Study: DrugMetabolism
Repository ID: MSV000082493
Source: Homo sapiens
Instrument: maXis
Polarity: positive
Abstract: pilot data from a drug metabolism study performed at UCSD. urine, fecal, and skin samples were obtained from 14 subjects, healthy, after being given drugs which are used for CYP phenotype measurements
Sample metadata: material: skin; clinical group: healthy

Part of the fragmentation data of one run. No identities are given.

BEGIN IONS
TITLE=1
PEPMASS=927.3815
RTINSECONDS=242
179.071 1
205.099 1
247.146 1
268.263 1
305.190 2
306.200 1
365.223 1
371.327 2
425.227 1
433.252 1
437.198 1
514.283 1
567.255 1
612.306 1
627.278 2
687.307 1
747.321 1
748.321 1
807.338 7
808.339 1
809.338 1
867.357 13
868.361 6
869.362 3
870.374 1
925.355 1
925.545 1
927.381 100
END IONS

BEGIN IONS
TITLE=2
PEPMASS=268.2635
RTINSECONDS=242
85.095 4
97.059 3
121.097 5
123.073 3
125.093 10
129.064 3
133.098 4
152.114 7
167.139 5
194.971 2
207.099 2
211.201 5
223.026 3
223.132 3
225.150 3
231.101 5
233.200 7
243.123 3
248.121 4
249.141 6
249.167 5
264.936 4
265.142 2
268.263 100
END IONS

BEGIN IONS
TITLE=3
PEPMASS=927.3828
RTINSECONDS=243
181.100 1
268.265 1
305.193 1
306.194 1
365.205 1
371.324 2
425.234 2
508.783 1
567.256 1
612.279 1
627.280 2
687.293 1
688.297 1
731.478 1
747.328 3
748.328 1
807.336 6
808.353 2
867.364 16
868.362 7
869.369 2
870.362 1
923.432 1
923.485 1
923.515 1
924.517 1
925.367 1
927.381 100
END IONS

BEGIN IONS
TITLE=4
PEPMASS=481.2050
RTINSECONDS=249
135.075 14
149.059 20
151.107 13
153.088 19
175.110 15
179.141 12
183.139 11
205.159 14
209.112 10
233.188 14
249.219 12
278.186 11
283.094 15
307.217 11
315.126 11
326.106 100
326.148 11
327.103 14
334.092 35
335.118 11
421.190 14
459.125 15
461.323 18
461.361 13
463.327 17
479.259 24
479.305 17
481.203 66
END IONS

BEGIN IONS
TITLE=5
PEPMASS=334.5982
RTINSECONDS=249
105.030 31
149.057 100
150.061 39
151.063 5
160.987 3
178.999 4
197.011 10
215.022 6
267.052 4
273.080 8
285.066 10
END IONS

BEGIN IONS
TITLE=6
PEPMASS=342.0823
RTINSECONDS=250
105.028 84
125.095 5
149.058 92
150.061 15
163.072 5
182.971 3
194.961 3
200.985 3
212.983 4
220.987 6
238.996 10
265.013 11
281.033 6
282.031 3
283.026 100
284.029 12
285.029 10
339.107 4
340.112 9
342.084 17
END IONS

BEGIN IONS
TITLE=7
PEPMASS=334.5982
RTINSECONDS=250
105.030 21
106.034 3
149.057 100
150.060 35
179.000 6
197.011 7
215.019 4
267.053 6
285.064 4
END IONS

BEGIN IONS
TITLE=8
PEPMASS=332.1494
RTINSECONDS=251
105.029 4
149.057 100
150.060 11
END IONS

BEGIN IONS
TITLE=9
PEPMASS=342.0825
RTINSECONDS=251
105.028 76
106.034 7
149.057 100
150.060 7
163.074 14
182.975 5
194.974 3
200.982 5
212.984 7
238.997 13
239.999 3
257.006 4
265.013 18
267.010 6
281.030 14
283.026 92
284.030 13
285.026 7
340.113 8
342.081 17
END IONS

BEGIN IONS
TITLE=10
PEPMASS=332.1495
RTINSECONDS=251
105.029 7
149.057 100
150.061 10
END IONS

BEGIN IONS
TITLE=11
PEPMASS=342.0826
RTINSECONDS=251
105.029 62
106.033 4
149.057 100
150.061 10
151.060 4
163.073 16
182.972 6
200.981 5
212.984 7
220.988 6
239.001 16
241.005 4
265.014 11
267.008 4
281.032 5
283.027 70
284.029 15
285.029 6
340.108 11
END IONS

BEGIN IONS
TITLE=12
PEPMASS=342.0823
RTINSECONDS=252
77.033 7
105.029 59
123.116 10
149.058 100
150.062 14
163.074 82
163.145 7
175.106 8
196.949 8
197.060 6
197.125 10
209.152 10
220.989 7
238.998 13
255.218 7
265.015 20
281.021 9
283.023 82
284.029 10
285.026 8
285.103 7
305.254 7
309.241 10
310.126 8
340.115 31
340.183 9
340.255 10
342.082 20
END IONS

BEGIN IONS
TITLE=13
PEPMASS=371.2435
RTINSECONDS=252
83.078 4
97.099 6
101.059 4
109.096 5
121.100 4
124.992 3
125.094 9
127.109 34
149.059 23
153.090 4
153.125 4
171.100 15
173.110 3
189.079 4
189.110 25
201.169 3
227.121 4
228.128 3
245.072 5
253.191 3
261.229 4
263.093 4
268.262 5
319.217 3
324.221 3
351.195 3
369.259 5
371.243 100
END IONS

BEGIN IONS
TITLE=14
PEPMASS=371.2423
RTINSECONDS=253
81.065 7
83.083 8
95.082 6
125.089 8
149.057 54
149.094 7
153.088 6
168.067 7
171.107 10
189.111 12
209.082 6
215.088 8
227.128 12
245.142 9
272.208 7
301.103 8
304.165 8
311.163 7
333.250 7
334.228 7
351.262 11
352.160 7
366.164 6
369.185 17
369.226 12
369.262 8
369.302 8
371.244 100
END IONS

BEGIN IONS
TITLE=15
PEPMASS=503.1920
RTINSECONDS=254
105.029 4
149.057 100
150.061 11
193.084 15
293.105 8
337.131 9
338.135 3
501.279 6
END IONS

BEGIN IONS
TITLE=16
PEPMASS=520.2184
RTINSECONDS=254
105.027 7
106.035 7
143.099 10
149.056 100
150.062 17
155.106 8
184.071 36
193.084 24
194.088 7
207.156 6
219.135 6
251.162 8
293.099 28
305.106 8
333.090 6
337.125 33
338.133 6
343.087 6
360.671 8
363.121 6
373.193 7
469.329 10
503.337 6
517.278 20
517.311 35
517.387 11
517.419 10
518.322 22
END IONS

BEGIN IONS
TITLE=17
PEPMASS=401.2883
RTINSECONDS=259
105.029 1
110.097 1
163.070 2
226.047 1
227.100 1
234.150 1
245.220 1
253.054 1
279.128 1
282.273 3
285.121 1
292.263 1
295.198 1
295.974 1
296.776 1
303.144 1
305.133 1
306.161 1
345.148 2
346.147 2
347.141 2
355.138 1
356.998 1
399.135 1
399.263 1
399.297 2
399.371 1
401.288 100
END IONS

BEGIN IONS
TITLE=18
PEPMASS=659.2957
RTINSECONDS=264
337.103 22
337.141 3
345.182 100
346.185 16
656.372 4
657.386 5
END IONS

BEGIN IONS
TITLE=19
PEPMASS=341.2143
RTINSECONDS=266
95.079 12
105.029 11
111.059 6
135.113 10
163.075 59
174.134 6
177.003 8
179.126 7
188.135 7
199.036 7
209.159 6
233.193 8
247.205 8
262.230 7
294.281 8
304.241 7
306.278 7
321.184 6
322.252 7
323.199 12
323.259 7
326.172 7
331.163 6
338.115 7
339.107 26
339.175 17
339.243 18
341.211 100
END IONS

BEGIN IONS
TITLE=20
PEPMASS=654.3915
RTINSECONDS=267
337.104 100
338.109 23
339.113 4
593.369 4
654.386 12
END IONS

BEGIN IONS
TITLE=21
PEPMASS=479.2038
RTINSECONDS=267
83.046 2
95.083 2
121.058 2
133.083 2
135.108 2
163.073 3
163.101 2
165.093 2
165.128 3
166.091 2
191.181 3
193.098 2
215.145 2
233.076 3
249.184 2
269.207 2
291.186 2
317.187 2
334.092 2
345.205 2
360.202 2
407.120 2
461.284 3
461.332 3
476.271 2
477.290 9
477.355 3
479.204 100
END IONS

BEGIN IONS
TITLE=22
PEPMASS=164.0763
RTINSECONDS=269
105.029 100
106.033 14
164.077 32
END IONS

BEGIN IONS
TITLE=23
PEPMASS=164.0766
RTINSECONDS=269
105.029 100
106.032 8
164.077 33
END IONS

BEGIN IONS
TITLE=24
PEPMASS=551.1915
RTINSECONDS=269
105.029 6
149.057 100
150.060 9
193.085 34
194.089 4
341.103 7
END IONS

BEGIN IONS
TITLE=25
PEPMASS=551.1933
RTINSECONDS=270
105.028 7
133.082 5
149.056 100
150.061 8
163.073 7
193.084 36
194.086 7
205.077 3
333.089 5
341.103 3
385.132 5
548.379 21
549.365 12
END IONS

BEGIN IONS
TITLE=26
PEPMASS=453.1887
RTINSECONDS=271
89.052 2
145.119 2
151.065 1
155.066 3
157.088 1
163.130 2
217.105 1
218.112 1
235.170 1
255.155 1
283.180 1
287.170 1
293.210 1
295.084 1
317.198 4
347.199 1
348.189 2
369.200 1
391.210 1
428.772 1
436.305 1
437.340 2
448.959 1
450.757 1
451.170 2
451.256 2
451.299 2
453.189 100
END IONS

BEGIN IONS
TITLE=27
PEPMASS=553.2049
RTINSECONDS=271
89.055 2
102.067 1
121.062 1
133.082 2
144.074 1
149.058 9
155.101 1
177.109 2
193.085 3
221.140 1
247.203 1
261.111 2
293.212 1
333.095 7
334.095 1
431.173 2
495.263 1
533.339 1
549.816 1
549.982 1
550.326 2
550.641 1
550.817 1
550.986 1
551.320 12
551.574 4
551.657 6
553.205 100
END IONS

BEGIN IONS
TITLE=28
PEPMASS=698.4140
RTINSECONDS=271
89.055 7
101.055 4
133.081 12
144.074 5
166.089 6
177.111 9
188.100 7
199.113 2
210.114 3
221.142 4
232.128 4
247.206 6
275.142 2
291.234 4
317.244 2
355.232 2
377.235 2
399.183 6
407.209 2
451.243 3
495.263 2
639.296 2
695.047 2
695.330 3
696.073 6
696.416 19
696.760 19
698.411 100
END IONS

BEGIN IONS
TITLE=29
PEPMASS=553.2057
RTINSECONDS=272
89.055 2
106.044 1
121.061 2
124.079 2
133.082 5
146.092 2
149.053 3
165.090 1
168.110 1
177.111 3
210.114 1
221.136 3
227.127 3
245.145 1
254.142 1
255.236 2
333.096 4
334.097 2
384.236 1
388.303 3
389.309 2
431.166 4
451.228 1
549.982 2
550.318 2
551.326 15
551.656 9
553.205 100
END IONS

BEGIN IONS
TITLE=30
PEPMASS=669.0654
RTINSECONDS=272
85.096 3
89.055 9
133.083 15
144.075 5
155.098 4
165.087 5
166.087 5
168.106 3
177.112 10
188.101 5
190.120 3
210.116 4
221.136 4
247.203 4
254.143 3
291.228 5
311.205 4
365.143 5
371.168 4
407.206 3
451.224 5
495.256 3
661.398 3
662.071 4
666.718 9
667.065 18
667.406 19
669.061 100
END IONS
